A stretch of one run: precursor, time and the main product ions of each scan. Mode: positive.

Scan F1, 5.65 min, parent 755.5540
strong (>30%): 99.0512 157.0997 752.4935 752.9935
medium (5-30%): 115.0485 117.0639 158.1035 175.1115 215.1467 751.5162 753.4979 753.9968
weak (<5%): 97.0355

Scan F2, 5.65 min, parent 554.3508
strong (>30%): 554.3511
medium (5-30%): 525.3474 525.8495
weak (<5%): 117.0272 517.3281 526.3522 552.3508

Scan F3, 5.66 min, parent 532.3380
strong (>30%): 496.3265 532.3372
medium (5-30%): 363.1651 419.2284 495.3180 496.8278 497.3275 530.3387
weak (<5%): 117.0646 131.0454 307.0975 364.1670 495.8197 497.8306

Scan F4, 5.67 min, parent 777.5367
strong (>30%): 777.5370
weak (<5%): 774.5035

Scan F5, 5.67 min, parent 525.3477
strong (>30%): 525.3476
weak (<5%): 524.3222 524.8237

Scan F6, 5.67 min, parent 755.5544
strong (>30%): 99.0514 157.0995 752.4916 752.9917 753.4952
medium (5-30%): 97.0350 101.0676 115.0486 117.0637 158.1040 175.1110 215.1464 751.9694 753.9941

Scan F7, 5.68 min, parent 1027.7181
strong (>30%): 1027.7169
weak (<5%): 1025.6649

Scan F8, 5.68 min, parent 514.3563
strong (>30%): 117.0645 175.1118 313.1899 331.1972 389.2419 447.2883 505.3340
medium (5-30%): 80.9990 99.0503 115.0472 133.0596 157.1009 233.1593 255.1423 363.1639 371.2296 419.2295 429.2758 430.2824 448.2915 487.3224 506.3343

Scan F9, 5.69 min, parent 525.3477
strong (>30%): 525.3474
weak (<5%): 524.3232 524.8234

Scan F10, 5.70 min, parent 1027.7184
strong (>30%): 1027.7177
weak (<5%): 1025.6714

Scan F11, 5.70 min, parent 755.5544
strong (>30%): 157.0998 751.9673 752.4864 752.9911 753.4921
medium (5-30%): 99.0513 115.0481 117.0637 158.1039 175.1124 215.1469 722.4619 722.9644 723.4683 751.4747 753.9966
weak (<5%): 233.1589 363.1644 715.9600 718.4234 751.5104

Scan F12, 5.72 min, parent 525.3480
strong (>30%): 525.3476
weak (<5%): 524.3301 524.8308

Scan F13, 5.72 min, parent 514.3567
strong (>30%): 117.0638 175.1115 313.1890 331.1991 389.2441 447.2876 505.3317
medium (5-30%): 81.0000 157.0980 176.1149 233.1590 255.1414 332.2012 371.2279 390.2465 429.2780 448.2908 473.3020 473.8041 487.3227 496.3022 506.3354

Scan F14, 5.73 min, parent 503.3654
strong (>30%): 87.0139 99.0509 115.0485 117.0642 157.0997 175.1113 501.3348
medium (5-30%): 79.0326 81.0387 100.0550 101.0658 108.0573 118.0694 233.1598 319.1252 364.3094 429.2764 430.3641 443.3329 469.2697 473.3014 473.8038

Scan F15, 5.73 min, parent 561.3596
strong (>30%): 525.3477 525.8492 561.3585
medium (5-30%): 526.3503

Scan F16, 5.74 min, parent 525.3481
strong (>30%): 525.3479
weak (<5%): 524.3392 524.8405

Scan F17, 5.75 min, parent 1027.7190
strong (>30%): 1027.7180
weak (<5%): 1025.7012

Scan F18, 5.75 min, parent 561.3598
strong (>30%): 525.3481 525.8500 561.3589
medium (5-30%): 526.3508
weak (<5%): 526.8536

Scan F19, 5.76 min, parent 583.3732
strong (>30%): 583.3726
weak (<5%): 117.0278 519.2610 525.3524 525.8452 547.3608 554.3683 554.8723 555.3690 558.0109

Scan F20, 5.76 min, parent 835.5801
strong (>30%): 835.5794

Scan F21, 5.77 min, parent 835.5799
strong (>30%): 835.5795

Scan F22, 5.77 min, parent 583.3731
strong (>30%): 583.3726
medium (5-30%): 554.3695
weak (<5%): 117.0269 117.0629 519.2574 525.3486 525.8464 546.3544 547.3585 554.8702 555.3726 558.0167 581.3787

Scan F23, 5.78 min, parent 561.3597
strong (>30%): 525.3474 561.3593
medium (5-30%): 525.8497 526.3500
weak (<5%): 524.3416 524.8413 558.0179 558.3536 559.3608

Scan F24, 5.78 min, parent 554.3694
strong (>30%): 554.3693
weak (<5%): 117.0646 524.3389 525.3477 552.6743

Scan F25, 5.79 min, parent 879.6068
strong (>30%): 879.6061
weak (<5%): 857.5620 876.5607

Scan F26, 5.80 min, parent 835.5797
strong (>30%): 835.5798

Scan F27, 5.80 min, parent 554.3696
strong (>30%): 554.3693
weak (<5%): 552.6757

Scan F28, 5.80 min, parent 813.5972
strong (>30%): 157.0996
medium (5-30%): 99.0510 115.0482 117.0637 158.1030 175.1113 215.1464 810.5168 811.0177
weak (<5%): 781.5135

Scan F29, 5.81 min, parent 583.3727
strong (>30%): 554.3686 583.3727
medium (5-30%): 554.8708 555.3726
weak (<5%): 519.2582 546.3509 546.8547

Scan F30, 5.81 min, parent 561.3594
strong (>30%): 525.3471 561.3588
medium (5-30%): 524.3386 524.8433 525.8479 526.3489 559.3607
weak (<5%): 117.0642 131.0446 519.2593 558.0157 558.3532 558.6854

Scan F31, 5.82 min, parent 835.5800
strong (>30%): 835.5797

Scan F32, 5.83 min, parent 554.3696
strong (>30%): 554.3693
weak (<5%): 552.6766

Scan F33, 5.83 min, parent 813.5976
strong (>30%): 99.0512 157.0999
medium (5-30%): 101.0668 115.0482 117.0639 158.1034 175.1114 215.1463
weak (<5%): 781.5124 810.5350

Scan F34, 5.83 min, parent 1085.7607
strong (>30%): 1085.7599
weak (<5%): 1083.7180

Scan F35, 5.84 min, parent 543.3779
strong (>30%): 117.0643 175.1122 371.2337 389.2427 429.2749 447.2890 505.3280
medium (5-30%): 80.9988 99.0517 115.0493 157.0993 233.1586 255.1397 313.1875 331.1959 390.2431 445.2722 448.2901 487.3215 502.3248 540.3507

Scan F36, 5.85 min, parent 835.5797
strong (>30%): 835.5796

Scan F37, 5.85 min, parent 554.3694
strong (>30%): 554.3692
weak (<5%): 553.3483 553.8529

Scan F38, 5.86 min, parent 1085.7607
strong (>30%): 1085.7598
weak (<5%): 1083.7379

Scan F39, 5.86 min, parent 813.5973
strong (>30%): 157.0997
medium (5-30%): 99.0514 115.0480 117.0641 158.1037 175.1112 215.1464 810.5370 811.0325
weak (<5%): 233.1582 809.5645 811.5206

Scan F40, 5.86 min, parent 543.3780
strong (>30%): 117.0640 175.1117 233.1576 313.1879 331.1979 389.2425 447.2876 505.3298
medium (5-30%): 80.9996 115.0492 157.0981 255.1420 371.2302 390.2456 429.2773 445.2693 448.2892 487.3228 502.3269 502.8278 503.3224 506.3360

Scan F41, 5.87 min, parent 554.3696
strong (>30%): 554.3694
weak (<5%): 553.3578 553.8593

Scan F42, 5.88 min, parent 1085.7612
strong (>30%): 1085.7601
weak (<5%): 1083.7439

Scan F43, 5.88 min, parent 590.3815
strong (>30%): 554.3694 554.8710 590.3807
medium (5-30%): 555.3721
weak (<5%): 555.8741

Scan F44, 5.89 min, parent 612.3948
strong (>30%): 612.3942
weak (<5%): 117.0283 554.3688 554.8688 576.3835 576.8848 583.3900 583.8937 584.3957 610.3898

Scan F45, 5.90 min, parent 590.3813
strong (>30%): 554.3695 554.8708 590.3809
medium (5-30%): 555.3727
weak (<5%): 555.8730

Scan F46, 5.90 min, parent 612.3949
strong (>30%): 612.3943
weak (<5%): 117.0280 554.3687 554.8708 576.3839 583.3921 583.8953 584.3953 610.3941

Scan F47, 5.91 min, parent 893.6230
strong (>30%): 893.6216

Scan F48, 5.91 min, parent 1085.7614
strong (>30%): 1085.7592
medium (5-30%): 1083.7460

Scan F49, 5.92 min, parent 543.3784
strong (>30%): 117.0640 157.0991 175.1130 233.1581 331.1981 371.2335 389.2425 429.2767 447.2866 448.2919 502.3268 502.8274 503.3303 505.3328
medium (5-30%): 115.0477 255.1418 313.1973 390.2488 458.2993 503.8291 506.3288 525.3294

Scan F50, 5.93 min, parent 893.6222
strong (>30%): 893.6221

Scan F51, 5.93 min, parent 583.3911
strong (>30%): 583.3909
weak (<5%): 117.0642 553.3600 554.3698 554.8713

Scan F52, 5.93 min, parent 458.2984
strong (>30%): 458.2983
weak (<5%): 437.2726 437.7763

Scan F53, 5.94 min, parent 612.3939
strong (>30%): 583.3908 612.3945
medium (5-30%): 583.8938
weak (<5%): 117.0276 575.3777 575.8765 584.3920 586.6946 587.0309 610.3966

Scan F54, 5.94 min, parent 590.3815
strong (>30%): 554.3691 590.3805
medium (5-30%): 553.3627 553.8635 554.8712 555.3715 587.0332 588.3821
weak (<5%): 555.8759 587.3666

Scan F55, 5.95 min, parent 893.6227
strong (>30%): 893.6221

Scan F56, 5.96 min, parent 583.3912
strong (>30%): 583.3910
weak (<5%): 582.3659 582.8694

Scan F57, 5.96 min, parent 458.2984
strong (>30%): 458.2980
weak (<5%): 437.2771 437.7743

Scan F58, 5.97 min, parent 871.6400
strong (>30%): 99.0515 157.0999
medium (5-30%): 115.0483 117.0642 158.1028 175.1117 215.1468 868.5596 869.0625
weak (<5%): 101.0678 869.5672

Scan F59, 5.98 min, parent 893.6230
strong (>30%): 893.6229
weak (<5%): 894.0259

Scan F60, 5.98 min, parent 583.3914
strong (>30%): 583.3914
weak (<5%): 582.3699 582.8721

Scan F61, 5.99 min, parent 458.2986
strong (>30%): 458.2981
weak (<5%): 437.2748 437.7759

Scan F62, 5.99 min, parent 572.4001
strong (>30%): 117.0642 175.1117 233.1584 389.2445 447.2850 505.3322
medium (5-30%): 80.9995 115.0480 157.0995 255.1425 313.1879 331.2019 371.2328 390.2465 429.2760 448.2892 458.2976 458.7965 487.3195 531.3533 545.3664 563.3746

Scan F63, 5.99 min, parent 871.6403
strong (>30%): 99.0513 157.0995
medium (5-30%): 115.0483 117.0642 158.1032 175.1113 215.1456 868.5577 869.0667 869.5607
weak (<5%): 101.0668

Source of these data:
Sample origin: Paenibacillus
Instrument: impact HD
Study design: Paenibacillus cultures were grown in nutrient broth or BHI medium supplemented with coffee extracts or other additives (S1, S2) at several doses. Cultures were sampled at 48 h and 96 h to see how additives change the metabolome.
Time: 48 h
Material: bacterial culture extract
Medium: Nutrient Broth
Treatment: no additive
Dataset: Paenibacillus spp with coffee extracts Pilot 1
